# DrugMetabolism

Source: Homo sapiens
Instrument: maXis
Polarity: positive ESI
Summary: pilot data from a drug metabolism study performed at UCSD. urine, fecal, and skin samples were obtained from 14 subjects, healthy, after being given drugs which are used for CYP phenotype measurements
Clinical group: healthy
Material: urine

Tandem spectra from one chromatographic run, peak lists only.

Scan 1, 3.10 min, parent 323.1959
| m/z | rel. int. |
|---|---|
| 323.1953 | 100 |
| 287.2253 | 9 |
| 269.0171 | 4 |
| 250.0030 | 4 |
| 227.1371 | 19 |
| 215.1436 | 7 |
| 213.1240 | 14 |
| 212.8203 | 6 |
| 172.9642 | 4 |
| 171.0771 | 6 |

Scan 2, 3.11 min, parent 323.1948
| m/z | rel. int. |
|---|---|
| 323.1959 | 100 |
| 279.1162 | 5 |
| 246.0110 | 4 |
| 241.1587 | 4 |
| 228.1550 | 5 |
| 216.9309 | 5 |
| 214.1396 | 4 |
| 213.1245 | 9 |
| 178.9693 | 4 |
| 111.0753 | 4 |

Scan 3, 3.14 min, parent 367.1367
| m/z | rel. int. |
|---|---|
| 367.1333 | 54 |
| 365.1360 | 100 |
| 365.0733 | 4 |
| 329.0204 | 5 |
| 206.1060 | 6 |
| 200.0085 | 5 |
| 199.0193 | 28 |
| 191.1044 | 7 |
| 181.0853 | 4 |
| 181.0079 | 4 |

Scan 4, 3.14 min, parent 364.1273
| m/z | rel. int. |
|---|---|
| 272.0038 | 80 |
| 243.0939 | 93 |
| 218.0638 | 67 |
| 204.0825 | 63 |
| 199.0234 | 100 |
| 181.0083 | 48 |
| 169.1129 | 52 |
| 123.1110 | 67 |
| 105.0248 | 59 |
| 80.9335 | 61 |

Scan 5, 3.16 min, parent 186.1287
| m/z | rel. int. |
|---|---|
| 186.1290 | 22 |
| 181.1239 | 29 |
| 169.0650 | 13 |
| 164.1063 | 12 |
| 163.9372 | 17 |
| 163.1130 | 100 |
| 145.0990 | 20 |
| 144.9879 | 17 |
| 127.0896 | 20 |
| 107.0451 | 10 |

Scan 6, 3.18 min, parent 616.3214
| m/z | rel. int. |
|---|---|
| 616.3155 | 45 |
| 614.2985 | 58 |
| 558.0094 | 20 |
| 540.1702 | 21 |
| 540.0034 | 37 |
| 476.0004 | 16 |
| 455.0237 | 16 |
| 404.9963 | 24 |
| 313.1379 | 42 |
| 312.1336 | 100 |

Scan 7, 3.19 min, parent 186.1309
| m/z | rel. int. |
|---|---|
| 181.1213 | 36 |
| 181.0120 | 7 |
| 164.1157 | 9 |
| 163.1126 | 100 |
| 146.1130 | 10 |
| 145.1042 | 15 |
| 144.0157 | 9 |
| 127.0945 | 16 |
| 121.0660 | 8 |
| 118.9628 | 8 |

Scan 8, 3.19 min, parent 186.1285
| m/z | rel. int. |
|---|---|
| 186.1310 | 44 |
| 181.1211 | 52 |
| 164.1080 | 19 |
| 163.1109 | 100 |
| 145.1005 | 7 |
| 127.0875 | 29 |
| 116.9918 | 7 |
| 111.0443 | 7 |
| 99.0583 | 7 |
| 92.9429 | 7 |

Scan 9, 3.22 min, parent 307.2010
| m/z | rel. int. |
|---|---|
| 307.2009 | 58 |
| 289.1913 | 5 |
| 248.1847 | 4 |
| 247.1790 | 21 |
| 183.1196 | 18 |
| 182.1143 | 100 |
| 164.1028 | 6 |
| 126.0841 | 5 |
| 123.0935 | 2 |
| 122.0918 | 8 |

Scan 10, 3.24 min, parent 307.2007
| m/z | rel. int. |
|---|---|
| 307.2008 | 63 |
| 305.1593 | 9 |
| 256.8032 | 5 |
| 248.1890 | 10 |
| 247.1815 | 26 |
| 183.1163 | 12 |
| 182.1137 | 100 |
| 162.9944 | 4 |
| 122.0909 | 9 |
| 83.0766 | 6 |

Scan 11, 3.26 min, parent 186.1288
| m/z | rel. int. |
|---|---|
| 186.1265 | 14 |
| 181.1543 | 9 |
| 181.1257 | 11 |
| 164.1114 | 15 |
| 163.1110 | 100 |
| 145.1009 | 37 |
| 127.0880 | 20 |
| 123.0340 | 9 |
| 84.9530 | 8 |
| 83.0805 | 8 |

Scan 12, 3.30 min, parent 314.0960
| m/z | rel. int. |
|---|---|
| 314.0932 | 100 |
| 312.2145 | 14 |
| 280.1067 | 4 |
| 256.1165 | 6 |
| 255.1061 | 8 |
| 255.0663 | 5 |
| 241.0943 | 6 |
| 216.0900 | 4 |
| 180.0353 | 5 |
| 149.0554 | 54 |

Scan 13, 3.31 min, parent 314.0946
| m/z | rel. int. |
|---|---|
| 314.0939 | 100 |
| 312.2020 | 2 |
| 281.1154 | 5 |
| 255.1589 | 5 |
| 255.1109 | 2 |
| 166.0287 | 3 |
| 150.0601 | 3 |
| 149.0555 | 24 |
| 136.0709 | 2 |
| 85.0229 | 2 |

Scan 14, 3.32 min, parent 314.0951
| m/z | rel. int. |
|---|---|
| 314.0941 | 100 |
| 266.0896 | 3 |
| 256.1217 | 3 |
| 255.1567 | 5 |
| 253.1410 | 4 |
| 151.1048 | 3 |
| 149.0558 | 36 |
| 136.0726 | 2 |
| 105.0292 | 2 |
| 85.0217 | 6 |

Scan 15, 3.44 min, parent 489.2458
| m/z | rel. int. |
|---|---|
| 489.2505 | 100 |
| 388.9293 | 7 |
| 331.2268 | 23 |
| 314.2124 | 7 |
| 313.2139 | 28 |
| 288.9655 | 7 |
| 284.8695 | 7 |
| 217.0309 | 15 |
| 200.0211 | 10 |
| 199.0185 | 88 |

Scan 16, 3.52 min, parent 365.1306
| m/z | rel. int. |
|---|---|
| 363.2080 | 92 |
| 331.1174 | 92 |
| 330.0134 | 42 |
| 323.1406 | 68 |
| 293.1367 | 42 |
| 291.9633 | 68 |
| 282.9319 | 50 |
| 243.0884 | 42 |
| 186.9847 | 100 |

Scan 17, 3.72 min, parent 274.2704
| m/z | rel. int. |
|---|---|
| 274.2733 | 100 |
| 257.2769 | 5 |
| 251.9680 | 4 |
| 248.9630 | 6 |
| 231.2465 | 5 |
| 230.2581 | 4 |
| 229.2328 | 5 |
| 225.9427 | 8 |
| 215.1449 | 4 |
| 154.9537 | 7 |

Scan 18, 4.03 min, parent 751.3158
| m/z | rel. int. |
|---|---|
| 711.0391 | 7 |
| 632.4786 | 8 |
| 606.3920 | 7 |
| 591.5259 | 6 |
| 530.2108 | 7 |
| 493.8495 | 6 |
| 438.2014 | 15 |
| 437.1960 | 100 |
| 337.1158 | 8 |
| 260.8583 | 11 |

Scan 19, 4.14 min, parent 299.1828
| m/z | rel. int. |
|---|---|
| 299.1860 | 100 |
| 275.1193 | 6 |
| 273.9434 | 11 |
| 258.9755 | 10 |
| 253.1848 | 7 |
| 239.1965 | 6 |
| 230.9255 | 8 |
| 198.9511 | 6 |
| 134.1005 | 6 |
| 84.9508 | 6 |

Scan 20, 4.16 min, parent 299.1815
| m/z | rel. int. |
|---|---|
| 299.1797 | 100 |
| 281.2214 | 4 |
| 275.2656 | 5 |
| 214.9305 | 4 |
| 141.9866 | 4 |
| 127.1064 | 5 |
| 97.1000 | 5 |

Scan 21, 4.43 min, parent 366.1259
| m/z | rel. int. |
|---|---|
| 347.2310 | 53 |
| 305.0645 | 78 |
| 262.9958 | 53 |
| 220.8731 | 64 |
| 186.9494 | 67 |
| 159.1148 | 100 |
| 155.0985 | 64 |

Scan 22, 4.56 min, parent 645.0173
| m/z | rel. int. |
|---|---|
| 645.0201 | 100 |
| 627.0389 | 34 |
| 587.4820 | 32 |
| 526.7449 | 25 |
| 381.9490 | 24 |
| 337.0792 | 23 |
| 335.0050 | 41 |
| 311.1410 | 24 |
| 249.0444 | 26 |
| 164.9150 | 27 |

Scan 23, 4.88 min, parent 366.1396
| m/z | rel. int. |
|---|---|
| 366.1366 | 100 |
| 346.1722 | 22 |
| 345.9370 | 23 |
| 337.3805 | 34 |
| 311.1742 | 22 |
| 308.9865 | 29 |
| 308.8332 | 26 |
| 288.9773 | 30 |
| 247.9453 | 22 |
| 202.1622 | 26 |

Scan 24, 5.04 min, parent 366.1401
| m/z | rel. int. |
|---|---|
| 347.1583 | 69 |
| 345.8190 | 69 |
| 278.9031 | 65 |
| 108.9445 | 100 |

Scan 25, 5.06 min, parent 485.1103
| m/z | rel. int. |
|---|---|
| 485.1164 | 100 |
| 482.8344 | 7 |
| 471.3773 | 7 |
| 448.7924 | 8 |
| 426.8165 | 6 |
| 351.1812 | 6 |
| 307.2551 | 6 |
| 225.0541 | 11 |
| 168.1329 | 7 |
| 123.0383 | 8 |

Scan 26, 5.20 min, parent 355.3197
| m/z | rel. int. |
|---|---|
| 355.3163 | 11 |
| 353.2669 | 8 |
| 349.3209 | 13 |
| 332.3053 | 18 |
| 331.3019 | 100 |
| 314.2962 | 14 |
| 313.2816 | 14 |
| 296.2834 | 8 |
| 295.2758 | 8 |
| 87.0208 | 6 |

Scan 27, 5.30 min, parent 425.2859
| m/z | rel. int. |
|---|---|
| 425.2916 | 100 |
| 410.1331 | 7 |
| 378.8872 | 8 |
| 366.1191 | 8 |
| 365.1340 | 8 |
| 364.9933 | 7 |
| 296.3521 | 8 |
| 180.9896 | 7 |
| 173.0759 | 12 |
| 80.9414 | 10 |

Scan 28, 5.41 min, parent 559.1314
| m/z | rel. int. |
|---|---|
| 559.1311 | 100 |
| 373.1025 | 5 |
| 372.0919 | 3 |
| 371.1064 | 2 |
| 357.0717 | 6 |
| 301.0617 | 3 |
| 283.0441 | 2 |
| 225.0604 | 5 |
| 224.0579 | 3 |
| 223.0583 | 5 |

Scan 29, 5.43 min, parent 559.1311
| m/z | rel. int. |
|---|---|
| 559.1301 | 100 |
| 373.0979 | 8 |
| 372.1021 | 2 |
| 357.0666 | 2 |
| 356.0785 | 2 |
| 337.1081 | 2 |
| 301.0599 | 3 |
| 300.0606 | 2 |
| 225.0604 | 3 |
| 156.8789 | 2 |

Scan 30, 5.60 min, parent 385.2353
| m/z | rel. int. |
|---|---|
| 385.2382 | 100 |
| 383.3393 | 10 |
| 383.3151 | 9 |
| 383.2780 | 14 |
| 339.3701 | 8 |
| 339.3377 | 18 |
| 338.3460 | 25 |
| 207.0179 | 15 |
| 163.0554 | 8 |
| 154.9736 | 9 |

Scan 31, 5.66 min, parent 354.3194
| m/z | rel. int. |
|---|---|
| 354.3192 | 53 |
| 332.2944 | 17 |
| 331.3035 | 100 |
| 314.9933 | 11 |
| 313.2979 | 37 |
| 295.2818 | 9 |
| 242.1695 | 9 |
| 147.0808 | 17 |
| 141.0985 | 12 |
| 76.9979 | 10 |

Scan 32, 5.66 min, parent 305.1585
| m/z | rel. int. |
|---|---|
| 305.1593 | 100 |
| 303.1492 | 10 |
| 303.0862 | 10 |
| 285.0342 | 6 |
| 280.9000 | 20 |
| 266.0830 | 7 |
| 252.1831 | 9 |
| 244.8902 | 8 |
| 234.8871 | 7 |
| 220.8567 | 8 |

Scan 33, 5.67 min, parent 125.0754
| m/z | rel. int. |
|---|---|
| 125.0784 | 100 |
| 115.9569 | 33 |
| 102.9405 | 14 |
| 84.0483 | 8 |
| 83.0551 | 13 |

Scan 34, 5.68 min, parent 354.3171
| m/z | rel. int. |
|---|---|
| 354.3176 | 57 |
| 349.3146 | 9 |
| 332.3021 | 25 |
| 331.3040 | 100 |
| 314.2940 | 13 |
| 313.2930 | 22 |
| 296.2890 | 9 |
| 147.0788 | 12 |
| 131.0843 | 18 |
| 89.0372 | 9 |

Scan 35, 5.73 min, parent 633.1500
| m/z | rel. int. |
|---|---|
| 633.1493 | 100 |
| 374.1006 | 4 |
| 373.0991 | 15 |
| 372.1089 | 8 |
| 371.1013 | 6 |
| 357.0681 | 8 |
| 356.0712 | 4 |
| 355.0679 | 7 |
| 225.0398 | 4 |
| 223.0620 | 4 |

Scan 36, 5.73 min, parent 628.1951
| m/z | rel. int. |
|---|---|
| 445.1151 | 19 |
| 429.0904 | 18 |
| 373.0949 | 27 |
| 372.1006 | 44 |
| 371.1006 | 100 |
| 356.0746 | 22 |
| 355.0701 | 56 |
| 299.0584 | 27 |
| 297.0830 | 18 |
| 223.0609 | 52 |

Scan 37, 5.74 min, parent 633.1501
| m/z | rel. int. |
|---|---|
| 633.1509 | 100 |
| 447.1188 | 7 |
| 374.0981 | 6 |
| 373.0950 | 15 |
| 372.1094 | 5 |
| 371.1008 | 5 |
| 357.0631 | 7 |
| 356.0702 | 5 |
| 287.0069 | 7 |
| 225.0461 | 4 |

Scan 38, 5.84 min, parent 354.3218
| m/z | rel. int. |
|---|---|
| 354.3181 | 27 |
| 351.8384 | 7 |
| 332.3047 | 16 |
| 331.3011 | 100 |
| 313.2928 | 15 |
| 220.9614 | 6 |
| 147.0805 | 7 |
| 131.0816 | 12 |
| 79.0134 | 10 |
| 75.0210 | 6 |

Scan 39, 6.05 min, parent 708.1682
| m/z | rel. int. |
|---|---|
| 708.1710 | 100 |
| 559.5194 | 10 |
| 448.1180 | 12 |
| 431.0922 | 8 |
| 361.0253 | 7 |
| 358.0721 | 12 |
| 357.0734 | 16 |
| 356.0731 | 10 |
| 301.0626 | 8 |
| 224.0632 | 8 |

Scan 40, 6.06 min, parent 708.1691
| m/z | rel. int. |
|---|---|
| 708.1718 | 100 |
| 447.1182 | 13 |
| 431.0804 | 10 |
| 373.0953 | 8 |
| 372.1094 | 15 |
| 371.1073 | 10 |
| 365.1361 | 9 |
| 361.0238 | 9 |
| 357.0550 | 9 |
| 225.0498 | 8 |

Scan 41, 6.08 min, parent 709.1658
| m/z | rel. int. |
|---|---|
| 709.1687 | 33 |
| 707.1686 | 100 |
| 706.8782 | 4 |
| 576.8558 | 4 |
| 528.2587 | 6 |
| 373.1011 | 8 |
| 365.1342 | 12 |
| 302.0618 | 5 |
| 243.0146 | 5 |
| 121.0683 | 6 |

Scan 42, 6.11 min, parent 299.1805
| m/z | rel. int. |
|---|---|
| 299.1794 | 100 |
| 283.1754 | 6 |
| 274.7207 | 5 |
| 258.0280 | 7 |
| 254.8373 | 5 |
| 253.1763 | 15 |
| 233.8971 | 15 |
| 183.0947 | 7 |
| 114.0554 | 6 |

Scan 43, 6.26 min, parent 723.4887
| m/z | rel. int. |
|---|---|
| 686.4477 | 17 |
| 685.4380 | 22 |
| 665.4635 | 20 |
| 664.4537 | 57 |
| 663.4571 | 100 |
| 608.4006 | 13 |
| 607.3942 | 24 |
| 552.3370 | 15 |
| 551.3324 | 21 |
| 495.2585 | 16 |

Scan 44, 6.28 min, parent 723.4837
| m/z | rel. int. |
|---|---|
| 686.4409 | 11 |
| 685.4361 | 22 |
| 664.4563 | 34 |
| 663.4537 | 100 |
| 608.3964 | 17 |
| 607.3830 | 35 |
| 552.3306 | 10 |
| 551.3283 | 27 |
| 496.2715 | 11 |
| 495.2578 | 22 |

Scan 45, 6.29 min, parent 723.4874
| m/z | rel. int. |
|---|---|
| 685.4343 | 30 |
| 665.4638 | 12 |
| 664.4630 | 45 |
| 663.4534 | 100 |
| 608.3942 | 18 |
| 607.3885 | 40 |
| 552.3317 | 18 |
| 551.3289 | 24 |
| 495.2646 | 25 |
| 439.1969 | 9 |

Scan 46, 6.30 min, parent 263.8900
| m/z | rel. int. |
|---|---|
| 263.8866 | 7 |
| 262.1317 | 100 |
| 250.8668 | 8 |
| 246.8702 | 10 |
| 239.9327 | 12 |
| 235.8879 | 16 |
| 230.8898 | 6 |
| 145.1013 | 10 |
| 130.0457 | 10 |
| 109.0546 | 6 |

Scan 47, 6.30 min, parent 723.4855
| m/z | rel. int. |
|---|---|
| 686.4349 | 8 |
| 685.4330 | 19 |
| 665.4633 | 11 |
| 664.4577 | 52 |
| 663.4545 | 100 |
| 608.3964 | 13 |
| 607.3919 | 34 |
| 552.3322 | 12 |
| 551.3271 | 27 |
| 495.2673 | 21 |

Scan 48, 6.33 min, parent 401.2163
| m/z | rel. int. |
|---|---|
| 399.3118 | 18 |
| 390.2064 | 26 |
| 389.7085 | 26 |
| 387.0150 | 17 |
| 378.0013 | 54 |
| 367.9948 | 22 |
| 353.6678 | 15 |
| 353.1788 | 92 |
| 352.6782 | 100 |
| 262.0478 | 16 |

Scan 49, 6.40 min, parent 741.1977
| m/z | rel. int. |
|---|---|
| 504.1098 | 34 |
| 503.1060 | 58 |
| 429.0872 | 54 |
| 415.0346 | 24 |
| 359.0278 | 44 |
| 355.0709 | 23 |
| 300.0607 | 30 |
| 299.0600 | 100 |
| 225.0406 | 20 |
| 167.0546 | 15 |

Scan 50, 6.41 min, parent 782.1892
| m/z | rel. int. |
|---|---|
| 782.1891 | 100 |
| 505.1270 | 14 |
| 447.1174 | 27 |
| 373.1014 | 41 |
| 371.1059 | 20 |
| 358.0732 | 18 |
| 357.0652 | 37 |
| 355.0749 | 30 |
| 301.0580 | 19 |
| 225.0570 | 28 |

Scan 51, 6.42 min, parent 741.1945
| m/z | rel. int. |
|---|---|
| 505.1048 | 16 |
| 504.1126 | 19 |
| 503.1055 | 50 |
| 429.0889 | 43 |
| 415.0392 | 17 |
| 359.0277 | 40 |
| 355.0685 | 40 |
| 300.0571 | 18 |
| 299.0611 | 100 |
| 239.0942 | 33 |

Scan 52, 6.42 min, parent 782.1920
| m/z | rel. int. |
|---|---|
| 782.1869 | 100 |
| 446.1122 | 26 |
| 431.0859 | 19 |
| 373.1003 | 73 |
| 372.0987 | 36 |
| 371.1016 | 77 |
| 361.0350 | 17 |
| 357.0625 | 36 |
| 356.0687 | 26 |
| 355.0716 | 18 |

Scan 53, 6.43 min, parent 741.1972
| m/z | rel. int. |
|---|---|
| 505.1060 | 30 |
| 504.1097 | 41 |
| 503.1119 | 59 |
| 429.0899 | 30 |
| 359.0236 | 33 |
| 355.0724 | 36 |
| 300.0614 | 36 |
| 299.0603 | 100 |
| 239.0934 | 20 |
| 225.0406 | 21 |

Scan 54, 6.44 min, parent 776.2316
| m/z | rel. int. |
|---|---|
| 445.1190 | 60 |
| 429.0945 | 25 |
| 373.0909 | 23 |
| 372.1009 | 28 |
| 371.1019 | 91 |
| 356.0715 | 41 |
| 355.0723 | 100 |
| 299.0552 | 22 |
| 297.0824 | 17 |
| 223.0591 | 27 |

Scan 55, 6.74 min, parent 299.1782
| m/z | rel. int. |
|---|---|
| 299.1797 | 100 |
| 283.1666 | 17 |
| 263.1651 | 8 |
| 260.8912 | 7 |
| 257.9137 | 8 |
| 243.0494 | 9 |
| 239.1499 | 15 |
| 220.8541 | 10 |
| 137.0886 | 7 |
| 133.0757 | 14 |

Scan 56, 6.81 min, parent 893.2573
| m/z | rel. int. |
|---|---|
| 445.1208 | 35 |
| 430.0890 | 20 |
| 429.0842 | 25 |
| 372.0998 | 32 |
| 371.1023 | 87 |
| 357.0677 | 34 |
| 356.0719 | 46 |
| 355.0700 | 100 |
| 299.0583 | 32 |
| 223.0603 | 22 |

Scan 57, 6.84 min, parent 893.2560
| m/z | rel. int. |
|---|---|
| 446.1224 | 31 |
| 445.1232 | 61 |
| 429.0912 | 38 |
| 373.0907 | 48 |
| 372.1002 | 38 |
| 371.0997 | 85 |
| 356.0680 | 56 |
| 355.0699 | 100 |
| 299.0647 | 45 |
| 223.0646 | 37 |

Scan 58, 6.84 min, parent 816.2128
| m/z | rel. int. |
|---|---|
| 577.1123 | 17 |
| 503.1090 | 15 |
| 415.0299 | 14 |
| 359.0220 | 13 |
| 357.0631 | 30 |
| 356.0702 | 19 |
| 355.0697 | 100 |
| 299.0631 | 50 |
| 285.0031 | 26 |
| 281.0513 | 15 |

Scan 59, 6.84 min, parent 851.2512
| m/z | rel. int. |
|---|---|
| 429.0857 | 39 |
| 372.0966 | 31 |
| 371.1052 | 50 |
| 359.0364 | 18 |
| 357.0671 | 17 |
| 356.0740 | 29 |
| 355.0679 | 100 |
| 299.0640 | 40 |
| 285.0067 | 22 |
| 223.0633 | 35 |

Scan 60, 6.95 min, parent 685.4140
| m/z | rel. int. |
|---|---|
| 668.0283 | 12 |
| 626.3848 | 51 |
| 626.3022 | 11 |
| 625.3853 | 100 |
| 571.2294 | 10 |
| 570.3197 | 22 |
| 569.3378 | 30 |
| 513.2635 | 34 |
| 404.1220 | 9 |
| 401.1303 | 12 |

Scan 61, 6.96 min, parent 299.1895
| m/z | rel. int. |
|---|---|
| 283.1711 | 100 |
| 274.9290 | 46 |
| 257.9225 | 43 |
| 254.1371 | 74 |
| 245.9646 | 44 |
| 239.1399 | 76 |
| 216.8960 | 41 |
| 178.0789 | 41 |
| 147.0823 | 43 |
| 133.9685 | 44 |

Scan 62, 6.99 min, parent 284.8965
| m/z | rel. int. |
|---|---|
| 281.9001 | 22 |
| 279.9061 | 54 |
| 263.8890 | 56 |
| 262.8949 | 20 |
| 261.8907 | 100 |
| 243.8859 | 54 |
| 240.8786 | 18 |
| 238.8719 | 29 |
| 233.8961 | 50 |
| 215.8883 | 19 |

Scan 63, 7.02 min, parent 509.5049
| m/z | rel. int. |
|---|---|
| 509.5093 | 100 |
| 489.8031 | 30 |
| 363.7903 | 21 |
| 330.8219 | 12 |
| 299.3116 | 25 |
| 282.2811 | 43 |
| 271.2774 | 14 |
| 254.2459 | 19 |
| 253.2613 | 21 |
| 191.9921 | 14 |

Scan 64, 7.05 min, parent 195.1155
| m/z | rel. int. |
|---|---|
| 195.1185 | 100 |
| 188.9534 | 12 |
| 172.9374 | 9 |
| 152.9331 | 35 |
| 151.0992 | 10 |
| 134.9643 | 13 |
| 133.0813 | 68 |
| 111.9232 | 10 |
| 107.0618 | 10 |
| 89.0541 | 79 |

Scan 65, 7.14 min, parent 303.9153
| m/z | rel. int. |
|---|---|
| 298.9072 | 47 |
| 282.8936 | 32 |
| 281.9027 | 50 |
| 280.9001 | 100 |
| 279.8998 | 50 |
| 262.8911 | 78 |
| 250.8892 | 43 |
| 234.9009 | 53 |
| 193.0100 | 34 |
| 191.8919 | 28 |

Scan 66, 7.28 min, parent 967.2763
| m/z | rel. int. |
|---|---|
| 445.1219 | 49 |
| 430.0898 | 27 |
| 429.0865 | 100 |
| 372.0953 | 29 |
| 371.1006 | 86 |
| 359.0295 | 27 |
| 356.0704 | 21 |
| 355.0711 | 50 |
| 297.0844 | 22 |
| 239.0952 | 24 |

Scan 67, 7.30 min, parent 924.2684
| m/z | rel. int. |
|---|---|
| 447.1146 | 27 |
| 445.1124 | 36 |
| 429.0949 | 29 |
| 373.0903 | 35 |
| 371.0995 | 100 |
| 357.0691 | 23 |
| 356.0641 | 25 |
| 355.0689 | 88 |
| 299.0594 | 28 |
| 297.0921 | 31 |

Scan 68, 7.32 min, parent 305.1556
| m/z | rel. int. |
|---|---|
| 305.1571 | 100 |
| 298.9103 | 6 |
| 282.8957 | 6 |
| 281.8997 | 14 |
| 280.9015 | 29 |
| 264.8888 | 7 |
| 262.8869 | 7 |
| 252.9075 | 11 |
| 236.8923 | 6 |
| 234.8975 | 7 |

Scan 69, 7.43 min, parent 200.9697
| m/z | rel. int. |
|---|---|
| 200.9691 | 100 |
| 187.9644 | 12 |
| 179.9752 | 8 |
| 177.9522 | 16 |
| 171.9496 | 8 |
| 159.9462 | 11 |
| 155.9688 | 19 |
| 153.9570 | 14 |
| 150.9682 | 10 |
| 102.9486 | 9 |

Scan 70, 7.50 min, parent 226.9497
| m/z | rel. int. |
|---|---|
| 225.1093 | 11 |
| 211.1343 | 9 |
| 188.1216 | 12 |
| 184.9810 | 16 |
| 180.9711 | 8 |
| 179.9765 | 7 |
| 158.9592 | 39 |
| 145.9512 | 7 |
| 117.9517 | 7 |
| 90.9694 | 100 |

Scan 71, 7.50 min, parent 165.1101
| m/z | rel. int. |
|---|---|
| 165.1075 | 100 |
| 149.1011 | 5 |
| 148.0833 | 24 |
| 147.0872 | 11 |
| 133.9660 | 4 |
| 125.0671 | 10 |
| 124.0823 | 7 |
| 122.1382 | 6 |
| 84.9545 | 4 |
| 83.0512 | 8 |

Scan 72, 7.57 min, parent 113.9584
| m/z | rel. int. |
|---|---|
| 113.9583 | 100 |
| 108.9514 | 7 |
| 107.9698 | 1 |
| 101.9368 | 1 |
| 100.9374 | 12 |
| 98.9995 | 1 |
| 91.9410 | 1 |
| 90.9638 | 1 |
| 90.9411 | 53 |
| 89.9546 | 1 |
